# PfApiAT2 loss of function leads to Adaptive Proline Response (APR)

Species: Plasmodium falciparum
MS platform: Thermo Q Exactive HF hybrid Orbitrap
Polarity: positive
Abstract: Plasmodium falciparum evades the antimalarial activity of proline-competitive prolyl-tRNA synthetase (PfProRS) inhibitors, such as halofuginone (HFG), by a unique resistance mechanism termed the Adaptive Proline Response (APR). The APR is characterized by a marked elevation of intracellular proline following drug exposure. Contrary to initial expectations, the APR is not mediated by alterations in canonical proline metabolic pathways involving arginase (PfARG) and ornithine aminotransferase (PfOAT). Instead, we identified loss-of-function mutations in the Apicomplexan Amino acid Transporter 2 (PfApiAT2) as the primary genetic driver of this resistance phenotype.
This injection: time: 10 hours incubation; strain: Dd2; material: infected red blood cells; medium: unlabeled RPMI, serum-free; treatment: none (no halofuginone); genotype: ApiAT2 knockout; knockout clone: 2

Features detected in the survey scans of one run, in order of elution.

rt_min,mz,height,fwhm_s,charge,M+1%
10.60,284.171,5.8e5,5,1,15
10.60,102.128,2.4e6,2,-,-
10.60,280.092,1.6e6,5,-,-
10.61,72.081,2.3e6,3,-,-
10.62,107.070,4.1e5,55,-,-
10.62,260.114,3.7e5,5,-,-
10.64,102.128,2.2e6,2,-,-
10.64,233.197,3.6e5,4,-,-
10.66,168.147,2.2e6,2,1,12
10.66,204.226,2.8e5,9,-,-
10.67,84.081,6.5e5,7,-,-
10.67,230.117,5.6e5,7,-,-
10.68,168.147,2.4e6,6,1,11
10.68,203.223,2.2e6,7,-,-
10.68,148.171,9.6e5,11,-,-
10.68,214.100,3.2e5,9,-,-
10.69,214.079,3.5e5,34,-,-
10.69,113.116,7.3e5,9,-,-
10.69,186.213,5.4e5,10,-,-
10.69,146.367,3.2e5,13,-,-
10.69,75.092,1.7e6,6,-,-
10.69,148.165,4.1e5,8,-,-
10.70,102.128,2.0e6,2,-,-
10.70,118.065,8.1e5,79,-,-
10.70,185.116,3.9e5,6,-,-
10.70,187.218,2.9e5,14,-,-
10.70,70.065,3.0e5,3,-,-
10.71,73.084,4.7e5,6,-,-
10.71,102.128,2.0e6,1,-,-
10.72,214.081,2.7e5,6,-,-
10.73,146.159,2.4e6,3,-,-
10.73,160.181,1.1e6,8,1,10
10.73,146.174,6.5e5,7,-,-
10.74,102.128,2.2e6,2,-,-
10.75,347.228,4.2e5,4,-,-
10.76,131.162,5.5e5,6,-,-
10.76,130.142,1.8e6,9,-,-
10.77,70.065,2.6e5,4,-,-
10.77,203.186,5.0e5,7,-,-
10.79,146.159,1.8e6,5,-,-
10.79,75.100,1.2e6,4,-,-
10.79,619.018,5.6e5,4,3,132
10.80,464.515,4.1e5,2,-,-
10.80,202.191,2.9e5,6,-,-
10.80,187.218,2.7e5,1,-,-
10.81,102.128,2.0e6,1,-,-
10.81,289.158,9.4e5,5,2,36
10.82,384.771,5.9e5,4,2,46
10.82,114.092,3.6e5,49,-,-
10.82,102.128,2.2e6,5,-,-
10.83,186.213,6.1e5,5,-,-
10.85,118.086,1.3e6,3,-,-
10.85,148.171,4.5e5,9,-,-
10.86,100.112,3.7e5,27,-,-
10.87,75.100,1.3e6,2,-,-
10.89,236.168,1.1e6,4,2,25
10.89,187.218,2.7e5,5,-,-
10.89,72.081,3.1e6,2,-,-
10.90,102.128,2.3e6,2,-,-
10.90,118.086,1.3e6,2,-,-
10.90,214.100,3.2e5,17,-,-
10.93,212.105,3.8e5,5,-,-
10.93,112.112,2.9e6,3,-,-
10.93,102.128,2.2e6,2,-,-
10.93,146.159,9.4e5,3,-,-
10.93,187.218,3.0e5,1,-,-
10.93,118.086,1.4e6,3,-,-
10.93,186.213,6.1e5,8,-,-
10.94,72.081,3.0e6,2,-,-
10.95,72.081,3.4e6,1,-,-
10.95,214.081,2.9e5,15,-,-
10.96,72.081,2.7e6,2,-,-
10.97,124.087,5.5e5,3,-,-
10.97,74.098,4.1e5,2,-,-
10.97,642.392,3.0e5,4,-,-
10.97,186.214,5.6e5,9,-,-
10.98,112.112,2.5e6,2,-,-
10.98,146.159,8.7e5,6,-,-
10.98,146.160,8.1e5,3,-,-
10.98,100.112,3.4e5,3,-,-
10.98,187.218,2.6e5,4,-,-
10.99,293.189,1.5e6,5,2,36
11.00,102.128,2.5e6,2,-,-
11.00,247.184,6.1e5,4,-,-
11.00,148.171,3.8e5,4,-,-
11.01,118.086,1.4e6,2,1,9
11.01,102.128,2.5e6,2,-,-
11.01,123.595,1.2e6,4,-,-
11.01,198.089,4.7e5,5,-,-
11.01,107.070,3.8e5,18,-,-
11.02,118.086,1.4e6,2,1,9
11.03,124.087,6.1e5,11,1,10
11.03,187.218,3.1e5,11,-,-
11.04,112.112,2.1e6,3,-,-
11.04,125.986,1.0e6,2,-,-
11.06,214.100,3.2e5,6,-,-
11.06,72.081,2.3e6,3,-,-
11.06,146.159,7.3e5,6,-,-
11.06,186.213,5.7e5,15,-,-
11.07,112.112,2.0e6,7,-,-
11.09,72.081,2.1e6,3,-,-
11.09,186.214,4.4e5,7,-,-
11.11,205.155,4.0e5,4,-,-
11.12,104.107,1.5e6,3,-,-
11.12,214.081,2.9e5,4,-,-
11.13,86.096,3.7e5,3,-,-
11.14,104.107,2.1e6,11,-,-
11.14,329.230,1.5e6,11,1,17
11.14,222.029,1.3e6,17,-,-
11.14,125.986,1.2e6,102,-,-
11.14,143.997,4.2e5,227,-,-
11.14,146.160,4.1e5,2,-,-
11.14,305.570,3.0e5,2,-,-
11.14,297.588,2.8e5,5,-,-
11.14,98.984,2.7e5,2,-,-
11.14,214.100,2.8e5,2,-,-
11.14,228.037,5.9e5,20,-,-
11.15,186.230,4.0e5,3,-,-
11.15,185.070,1.5e6,13,-,-
11.15,183.791,3.8e5,14,-,-
11.15,287.173,3.0e5,9,-,-
11.16,125.000,9.4e5,10,-,-
11.16,146.981,7.7e5,12,-,-
11.16,130.142,6.5e5,4,-,-
11.16,286.036,3.5e5,15,-,-
11.16,184.359,3.2e5,15,-,-
11.16,573.189,2.8e5,4,-,-
11.16,386.112,2.7e5,10,-,-
11.16,551.208,3.7e5,8,-,-
11.16,239.106,3.5e5,2,-,-
11.17,86.096,4.2e5,3,-,-
11.18,572.186,1.3e6,9,-,-
11.18,203.047,5.1e5,11,-,-
11.18,390.124,5.0e5,12,-,-
11.18,212.052,4.6e5,6,-,-
11.18,485.279,4.4e5,5,-,-
11.19,72.081,1.3e6,3,-,-
11.19,268.025,4.6e5,16,-,-
11.19,184.142,2.7e5,8,-,-
11.19,184.098,2.6e5,4,-,-
11.19,184.087,5.8e5,8,-,-
11.19,186.229,3.4e5,3,-,-
11.20,550.205,2.2e6,7,-,-
11.20,484.276,2.0e6,6,-,-
11.20,294.579,5.1e5,7,-,-
11.20,405.094,4.0e5,10,-,-
11.20,411.102,2.7e5,10,-,-
11.21,214.100,3.3e5,5,-,-
11.22,243.644,3.4e5,5,-,-
11.22,262.050,3.3e5,8,-,-
11.23,184.007,2.9e5,8,-,-
11.24,184.090,3.9e5,7,-,-
11.26,86.096,3.3e5,5,-,-
11.26,283.997,2.7e5,8,-,-
11.27,186.212,4.3e5,5,-,-
11.27,214.079,4.0e5,50,-,-
11.28,298.187,3.1e5,6,-,-
11.28,214.099,2.9e5,4,-,-
11.28,214.100,3.4e5,5,-,-
11.30,146.159,4.1e5,7,-,-
11.31,102.128,1.8e6,2,-,-
11.33,186.213,4.4e5,3,-,-
11.34,214.100,3.0e5,5,-,-
11.34,72.081,1.9e6,10,-,-
11.37,146.159,4.7e5,10,-,-
11.37,184.090,2.6e5,7,-,-
11.39,184.066,1.2e6,5,-,-
11.40,214.099,3.3e5,7,-,-
11.41,112.112,1.5e6,10,-,-
11.42,116.071,5.2e5,14,-,-
11.42,102.128,2.0e6,7,-,-
11.42,186.214,4.7e5,5,-,-
11.43,146.160,4.2e5,2,-,-
11.43,158.154,3.2e5,9,-,-
11.43,187.219,2.8e5,4,-,-
11.44,214.099,3.3e5,11,-,-
11.45,190.157,3.6e5,6,-,-
11.45,130.086,1.5e6,5,-,-
11.45,161.165,4.7e5,4,-,-
11.46,75.100,1.1e6,11,-,-
11.47,161.165,5.4e5,7,1,12
11.49,214.647,8.7e5,5,-,-
11.49,186.213,5.2e5,12,-,-
11.50,146.159,4.6e5,11,-,-
11.50,239.106,4.3e5,1,-,-
11.50,112.112,1.4e6,3,-,-
11.51,102.128,2.2e6,3,-,-
11.51,72.081,2.0e6,9,-,-
11.51,116.071,6.7e5,15,-,-
11.51,186.213,5.7e5,6,-,-
11.51,187.219,2.9e5,3,-,-
11.52,118.086,1.4e6,5,-,-
11.53,146.159,5.0e5,6,-,-
11.55,72.081,1.5e6,2,-,-
11.56,89.060,2.7e5,102,-,-
11.58,102.128,2.2e6,8,-,-
11.59,72.081,1.6e6,3,-,-
11.59,186.213,5.8e5,7,1,8
11.59,184.065,4.3e5,4,-,-
11.60,146.159,4.7e5,10,-,-
